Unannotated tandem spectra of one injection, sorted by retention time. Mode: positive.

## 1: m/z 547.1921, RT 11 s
Product m/z: 233.077 337.055 337.103 338.107 339.107
RA: 133 30 1000 233 23

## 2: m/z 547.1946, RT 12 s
Product m/z: 233.077 234.081 337.103 338.108 339.110
RA: 163 28 1000 198 30

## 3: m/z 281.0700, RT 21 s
Product m/z: 98.976 100.989 135.029 150.077 152.056 153.042 165.052 189.005 200.040 201.044 216.121
RA: 58 46 48 117 1000 169 44 81 51 57 109

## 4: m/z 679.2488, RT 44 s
Product m/z: 337.103 338.109 365.136 366.139 367.144
RA: 437 109 1000 222 37

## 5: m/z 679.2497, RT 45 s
Product m/z: 243.095 337.105 338.109 365.135 366.139 367.142
RA: 24 535 116 1000 212 25

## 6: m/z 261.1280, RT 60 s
Product m/z: 105.033 107.087 118.043 127.051 137.024 143.106 144.062 153.062 159.031 162.081 171.085 180.091 181.056 191.058 199.066 217.073 261.130
RA: 64 66 79 70 36 37 51 37 39 43 412 239 40 69 42 318 1000

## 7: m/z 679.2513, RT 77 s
Product m/z: 337.103 338.106 365.135 366.138 367.142
RA: 433 95 1000 243 39

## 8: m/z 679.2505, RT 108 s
Product m/z: 337.102 338.106 339.112 365.134 366.138 367.141
RA: 492 108 21 1000 247 22

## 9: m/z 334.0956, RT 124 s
Product m/z: 105.033 149.058 150.062 215.022
RA: 299 1000 116 21

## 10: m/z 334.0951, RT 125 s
Product m/z: 105.033 106.035 149.059 150.062 215.018
RA: 251 30 1000 95 27

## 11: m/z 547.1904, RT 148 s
Product m/z: 233.076 234.081 337.103 338.107 339.107
RA: 155 24 1000 226 33

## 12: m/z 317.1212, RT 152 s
Product m/z: 105.033 106.037 149.058 150.062 152.046 166.061 167.068 178.061 179.031 182.056 183.061 192.075 194.056 195.061 197.080 209.080 235.094 263.090
RA: 347 29 1000 118 25 25 71 80 24 170 26 24 149 29 146 44 23 25

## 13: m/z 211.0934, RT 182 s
Product m/z: 77.039 91.055 93.070 95.048 105.033 105.071 106.037 119.057 149.058 150.062 151.122 152.115 193.039 193.132
RA: 50 52 53 143 1000 45 64 36 501 47 151 36 41 81

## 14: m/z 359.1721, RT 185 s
Product m/z: 95.049 105.034 106.041 137.059 149.057 153.035 163.074 164.075 181.049 199.063 215.057 217.011 217.040 217.073 218.076 233.067 235.083 236.084
RA: 47 509 50 65 37 40 571 40 51 261 116 43 63 652 83 212 1000 80

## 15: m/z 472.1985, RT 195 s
Product m/z: 158.082 171.089 181.048 191.079 233.076 247.082 251.122 261.107 265.103 275.078 390.228 408.234 454.191 455.190 456.191 469.159 469.244 472.198
RA: 54 57 30 30 39 30 42 47 36 40 66 55 395 105 56 25 34 1000

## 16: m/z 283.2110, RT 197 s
Product m/z: 70.067 95.085 105.035 112.087 113.059 119.047 119.086 121.063 123.041 128.986 146.995 153.054 160.988 181.048 215.022 218.008 219.013 281.130
RA: 1000 51 100 294 52 43 48 56 83 52 44 88 44 259 53 43 55 48

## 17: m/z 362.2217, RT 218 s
Product m/z: 80.055 105.033 105.072 107.050 109.065 123.078 135.076 163.074 164.079 167.068 181.050 195.061 197.007 209.113 215.023 233.093 317.182 345.179
RA: 54 1000 60 79 60 58 59 937 121 67 74 70 75 61 75 119 64 461

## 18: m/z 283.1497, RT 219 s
Product m/z: 105.032 107.048 111.081 121.101 133.063 135.080 147.080 149.094 163.109 187.112 197.010 215.021 217.073 247.082 252.166 259.086 281.136 283.151
RA: 114 273 75 96 288 102 185 83 129 149 126 161 81 98 71 73 70 1000

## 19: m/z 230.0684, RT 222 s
Product m/z: 77.040 95.049 100.990 105.034 106.037 117.000 119.002 145.016 149.059 150.062 160.990 163.027 179.000 181.037 197.010 198.014 215.021 216.024
RA: 81 111 25 1000 73 26 30 24 616 55 140 53 317 41 554 30 764 49

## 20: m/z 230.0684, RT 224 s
Product m/z: 77.040 95.049 100.990 105.033 106.037 116.998 119.001 145.016 149.059 150.062 160.990 163.027 179.000 181.037 197.010 198.013 215.021 216.024
RA: 70 87 32 1000 80 21 26 26 572 73 122 63 328 34 560 24 775 45

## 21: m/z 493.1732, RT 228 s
Product m/z: 149.058 197.010 215.020 233.079 257.103 263.077 267.054 267.119 281.134 281.174 283.083 283.151 285.062 301.094 302.097 303.028 319.104 491.251
RA: 61 47 86 70 48 54 101 48 46 57 172 90 147 1000 113 69 285 48

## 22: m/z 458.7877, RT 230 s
Product m/z: 89.060 105.034 133.085 137.059 149.058 177.112 197.012 215.025 233.076 234.082 247.085 249.145 251.121 263.079 267.053 417.083 456.233 457.233
RA: 160 70 285 68 137 104 85 101 1000 70 78 194 120 103 99 97 68 78

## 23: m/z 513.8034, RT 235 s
Product m/z: 89.060 103.041 109.101 119.085 133.085 135.117 137.095 144.075 149.130 175.147 177.111 193.156 211.166 233.073 240.109 283.178 303.117 305.138
RA: 978 220 508 262 782 630 347 192 222 290 407 681 1000 344 201 201 189 522

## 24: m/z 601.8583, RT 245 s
Product m/z: 89.060 102.066 107.049 124.082 131.071 133.085 144.074 155.100 166.088 177.112 221.138 285.061 337.099 365.136 407.056 408.061 409.051 457.188
RA: 637 174 114 191 109 1000 114 111 151 576 112 120 189 420 266 135 131 111

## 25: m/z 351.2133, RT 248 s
Product m/z: 99.045 105.035 107.086 125.061 135.080 137.095 145.099 153.089 179.001 181.053 207.098 211.096 283.083 285.076 333.201 349.163 349.196 351.212
RA: 42 43 40 43 35 54 46 127 44 43 72 40 73 36 59 309 560 1000

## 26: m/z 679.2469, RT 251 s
Product m/z: 89.059 133.086 177.112 337.104 337.200 338.105 363.182 365.134 365.191 366.137 367.141 367.203 677.371
RA: 35 92 46 577 29 105 34 1000 78 206 28 31 26

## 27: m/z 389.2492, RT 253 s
Product m/z: 105.033 107.082 125.093 147.117 149.096 153.091 155.108 203.091 215.020 217.080 218.087 227.127 233.083 235.092 247.087 285.059 373.196 389.249
RA: 25 26 26 23 31 22 25 23 33 179 28 29 24 48 71 33 25 1000

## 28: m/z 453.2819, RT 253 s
Product m/z: 133.088 149.059 155.107 165.089 215.028 215.129 247.082 265.093 283.119 309.124 335.145 335.179 433.247 435.264 450.250 451.227 451.264 453.280
RA: 56 54 49 44 40 73 68 46 56 58 57 56 109 60 112 415 1000 548

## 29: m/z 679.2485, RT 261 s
Product m/z: 335.184 337.104 338.106 339.107 351.209 363.183 363.218 365.076 365.135 365.194 366.139 367.143 677.354
RA: 83 492 121 23 33 31 23 29 1000 46 233 39 24

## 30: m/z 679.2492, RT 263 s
Product m/z: 291.113 335.176 337.103 338.104 363.176 365.134 365.193 366.139 367.142 391.084 465.178
RA: 22 38 602 77 44 1000 43 249 33 31 39

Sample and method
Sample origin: Homo sapiens
MS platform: maXis
Study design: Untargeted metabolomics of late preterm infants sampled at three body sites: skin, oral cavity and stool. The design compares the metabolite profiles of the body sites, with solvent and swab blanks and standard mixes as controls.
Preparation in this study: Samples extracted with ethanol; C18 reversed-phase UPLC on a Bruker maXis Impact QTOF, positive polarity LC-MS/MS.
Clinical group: healthy late preterm infant
Material: oral cavity swab
Method: C18 RP-UPLC maXis Impact positive mode
Accession: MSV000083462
